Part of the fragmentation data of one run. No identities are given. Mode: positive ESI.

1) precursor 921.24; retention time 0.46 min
productMz: [625.06, 640.89, 642.30, 643.11, 903.08]
abundance: [100, 13, 5, 44, 74]

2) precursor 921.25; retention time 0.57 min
productMz: [491.19, 611.10, 624.98, 640.88, 643.11, 668.92, 842.16, 902.17, 903.10]
abundance: [4, 9, 95, 9, 55, 8, 6, 18, 100]

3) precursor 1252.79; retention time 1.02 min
productMz: [949.74, 1003.47, 1131.87, 1171.98, 1172.85, 1210.10]
abundance: [46, 13, 19, 100, 13, 11]

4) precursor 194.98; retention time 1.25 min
productMz: [88.79, 106.57, 123.96, 129.68, 132.85, 137.27, 137.88, 150.91, 176.61, 181.27, 184.98, 195.02]
abundance: [10, 9, 5, 8, 28, 7, 100, 19, 28, 8, 4, 39]

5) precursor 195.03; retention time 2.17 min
productMz: [88.86, 106.76, 129.73, 132.69, 137.92, 138.94, 176.87, 194.98]
abundance: [17, 6, 4, 21, 100, 7, 5, 21]

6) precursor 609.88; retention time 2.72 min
productMz: [238.78, 268.72, 284.50, 298.44, 307.58, 354.83, 563.91]
abundance: [4, 7, 23, 9, 12, 100, 5]

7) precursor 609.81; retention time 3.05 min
productMz: [281.19, 284.54, 298.70, 307.80, 354.82, 370.83, 371.92]
abundance: [5, 14, 6, 11, 100, 5, 4]

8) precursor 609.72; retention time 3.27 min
productMz: [238.59, 268.53, 284.65, 291.89, 297.00, 298.57, 307.49, 321.58, 325.13, 354.82, 414.90, 558.14]
abundance: [13, 5, 14, 4, 6, 7, 14, 7, 6, 100, 5, 5]

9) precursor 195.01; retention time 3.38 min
productMz: [88.80, 132.78, 137.91, 176.93, 194.96]
abundance: [10, 26, 100, 21, 17]

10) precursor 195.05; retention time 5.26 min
productMz: [88.65, 132.76, 137.94, 138.91, 176.81, 178.51, 194.98]
abundance: [9, 15, 100, 5, 5, 6, 17]

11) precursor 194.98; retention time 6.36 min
productMz: [88.65, 132.75, 137.92, 151.07, 176.86, 194.99]
abundance: [10, 22, 100, 4, 11, 21]

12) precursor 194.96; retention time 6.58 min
productMz: [88.81, 129.80, 132.82, 137.88, 150.73, 176.83, 195.01]
abundance: [10, 6, 6, 100, 6, 6, 21]

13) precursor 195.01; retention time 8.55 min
productMz: [132.77, 137.95, 138.82, 176.81, 194.93]
abundance: [13, 100, 6, 5, 26]

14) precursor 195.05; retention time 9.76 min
productMz: [88.81, 132.75, 137.94, 176.72, 194.90]
abundance: [5, 20, 100, 9, 28]

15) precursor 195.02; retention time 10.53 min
productMz: [88.77, 132.75, 137.90, 150.89, 158.97, 177.09, 194.92]
abundance: [13, 15, 100, 10, 6, 5, 21]

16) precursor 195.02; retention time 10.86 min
productMz: [88.70, 132.78, 137.89, 138.86, 176.83, 194.96]
abundance: [18, 19, 100, 5, 6, 28]

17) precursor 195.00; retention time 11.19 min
productMz: [88.84, 132.84, 137.90, 138.96, 176.80, 195.03]
abundance: [7, 16, 100, 6, 6, 19]

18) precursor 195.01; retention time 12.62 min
productMz: [88.72, 129.38, 132.81, 137.91, 138.89, 176.24, 195.01]
abundance: [8, 6, 13, 100, 9, 7, 21]

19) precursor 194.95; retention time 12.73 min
productMz: [88.64, 129.86, 132.69, 137.91, 150.94, 194.90]
abundance: [6, 4, 20, 100, 6, 25]

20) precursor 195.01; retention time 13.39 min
productMz: [88.66, 132.76, 137.88, 138.96, 176.60, 181.87, 195.02]
abundance: [7, 14, 100, 10, 6, 5, 17]

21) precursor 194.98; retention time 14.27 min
productMz: [88.76, 132.66, 137.88, 138.74, 150.73, 176.86, 194.98]
abundance: [10, 13, 100, 13, 12, 11, 38]

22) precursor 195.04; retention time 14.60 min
productMz: [88.69, 129.43, 132.78, 137.90, 138.94, 165.86, 176.74, 195.14]
abundance: [4, 5, 11, 100, 6, 4, 7, 17]

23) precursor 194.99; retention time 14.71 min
productMz: [88.88, 129.73, 132.84, 137.07, 137.91, 138.93, 195.09]
abundance: [15, 7, 24, 7, 100, 10, 19]

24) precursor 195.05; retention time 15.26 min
productMz: [88.96, 129.69, 132.73, 137.90, 139.02, 150.85, 176.76, 194.99]
abundance: [6, 5, 15, 100, 6, 5, 7, 15]

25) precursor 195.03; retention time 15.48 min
productMz: [88.74, 129.63, 132.65, 137.94, 138.99, 150.30, 176.86, 177.92, 194.88]
abundance: [6, 6, 22, 100, 15, 8, 6, 7, 17]

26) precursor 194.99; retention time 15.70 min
productMz: [88.76, 132.74, 137.92, 150.79, 176.08, 176.92, 194.93]
abundance: [11, 16, 100, 6, 4, 5, 27]

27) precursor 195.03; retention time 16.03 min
productMz: [88.64, 106.68, 129.62, 132.78, 137.89, 138.72, 176.93, 194.97]
abundance: [8, 5, 5, 17, 100, 10, 14, 11]

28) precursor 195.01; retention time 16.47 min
productMz: [88.78, 106.76, 129.55, 132.79, 137.94, 138.96, 176.90, 195.11]
abundance: [14, 4, 14, 24, 100, 11, 4, 17]

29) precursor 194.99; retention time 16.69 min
productMz: [88.74, 132.80, 137.88, 138.91, 150.93, 175.93, 176.86, 194.99]
abundance: [5, 18, 100, 8, 8, 5, 19, 25]

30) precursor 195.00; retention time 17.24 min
productMz: [88.80, 132.67, 137.89, 138.89, 194.99]
abundance: [10, 15, 100, 13, 15]

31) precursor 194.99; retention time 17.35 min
productMz: [88.84, 129.83, 132.78, 137.92, 139.13, 176.71, 194.87]
abundance: [12, 5, 16, 100, 8, 7, 11]

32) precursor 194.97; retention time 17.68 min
productMz: [88.85, 132.80, 133.97, 137.90, 150.75, 175.70, 176.92, 194.92]
abundance: [14, 10, 5, 100, 6, 5, 8, 9]

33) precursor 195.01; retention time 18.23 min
productMz: [129.34, 132.80, 137.25, 137.93, 138.93, 150.63, 176.74, 194.92]
abundance: [8, 21, 4, 100, 7, 5, 5, 25]

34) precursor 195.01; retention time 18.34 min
productMz: [88.69, 106.69, 132.83, 137.31, 137.92, 138.96, 176.82, 194.95]
abundance: [13, 4, 24, 10, 100, 7, 6, 7]

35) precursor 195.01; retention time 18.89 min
productMz: [88.71, 129.86, 132.82, 137.94, 138.92, 150.75, 195.02]
abundance: [17, 4, 22, 100, 4, 10, 26]

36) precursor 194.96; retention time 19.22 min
productMz: [109.67, 132.79, 137.90, 139.04, 147.36, 177.03, 194.83]
abundance: [8, 34, 100, 5, 8, 16, 16]

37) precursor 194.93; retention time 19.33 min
productMz: [68.62, 88.73, 129.67, 132.76, 137.89, 138.88, 176.76, 178.34, 194.87]
abundance: [5, 8, 8, 12, 100, 13, 12, 4, 8]

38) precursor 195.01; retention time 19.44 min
productMz: [88.75, 106.76, 132.84, 137.95, 176.86, 178.27, 195.08]
abundance: [10, 4, 16, 100, 5, 5, 19]

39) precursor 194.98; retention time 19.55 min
productMz: [88.77, 116.75, 129.69, 132.73, 137.91, 151.09, 176.83, 195.00]
abundance: [21, 6, 6, 22, 100, 6, 24, 6]

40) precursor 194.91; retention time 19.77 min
productMz: [88.71, 126.77, 129.52, 132.78, 137.89, 175.87, 176.94, 195.06]
abundance: [6, 6, 13, 26, 100, 5, 5, 7]

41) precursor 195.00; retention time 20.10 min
productMz: [88.67, 129.61, 132.83, 137.93, 150.80, 176.51, 194.99]
abundance: [16, 14, 16, 100, 6, 11, 10]

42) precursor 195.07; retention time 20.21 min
productMz: [88.65, 129.74, 132.80, 137.90, 138.92, 150.77, 176.85, 195.16]
abundance: [15, 9, 23, 100, 7, 5, 15, 24]

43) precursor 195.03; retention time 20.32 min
productMz: [94.98, 129.51, 132.80, 137.92, 155.86, 164.21, 176.78, 195.13]
abundance: [6, 9, 27, 100, 5, 7, 23, 15]

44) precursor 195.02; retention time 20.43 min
productMz: [88.79, 132.79, 137.94, 138.97, 148.94, 176.75, 194.98]
abundance: [17, 36, 100, 10, 5, 24, 33]

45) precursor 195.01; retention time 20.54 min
productMz: [88.60, 132.78, 137.94, 150.91, 155.63, 176.81, 195.07]
abundance: [13, 21, 100, 9, 5, 6, 6]

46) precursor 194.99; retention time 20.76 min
productMz: [88.78, 106.65, 129.58, 132.70, 137.92, 138.83, 150.73, 180.99, 194.83]
abundance: [12, 13, 6, 30, 100, 12, 9, 12, 17]

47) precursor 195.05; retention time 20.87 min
productMz: [88.75, 106.65, 129.01, 132.74, 137.88, 138.90, 176.85, 194.91]
abundance: [11, 5, 5, 15, 100, 12, 5, 31]

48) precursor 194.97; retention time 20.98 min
productMz: [88.68, 132.58, 137.97, 195.11]
abundance: [5, 25, 100, 38]

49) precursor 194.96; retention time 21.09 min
productMz: [89.01, 129.75, 132.61, 137.83, 150.69, 176.83, 178.43, 195.02]
abundance: [7, 9, 31, 100, 6, 13, 5, 12]

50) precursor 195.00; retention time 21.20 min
productMz: [88.81, 129.82, 132.76, 137.90, 138.87, 150.84, 176.14, 176.94, 178.60, 194.63]
abundance: [15, 5, 18, 100, 6, 5, 8, 5, 7, 18]

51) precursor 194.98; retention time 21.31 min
productMz: [88.76, 129.63, 131.91, 132.82, 137.87, 138.77, 150.94, 194.99]
abundance: [18, 11, 6, 28, 100, 13, 12, 28]

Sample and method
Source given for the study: six distinct collections of cyanobacteria
Instrument: LCQ Classic
Preparation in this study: Cyanobacterial extracts fractionated into nine fractions by polarity; LC-MS/MS on an LCQ Classic.
This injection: fraction: A
Data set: Molecular networking as a dereplication strategy-Figure 3
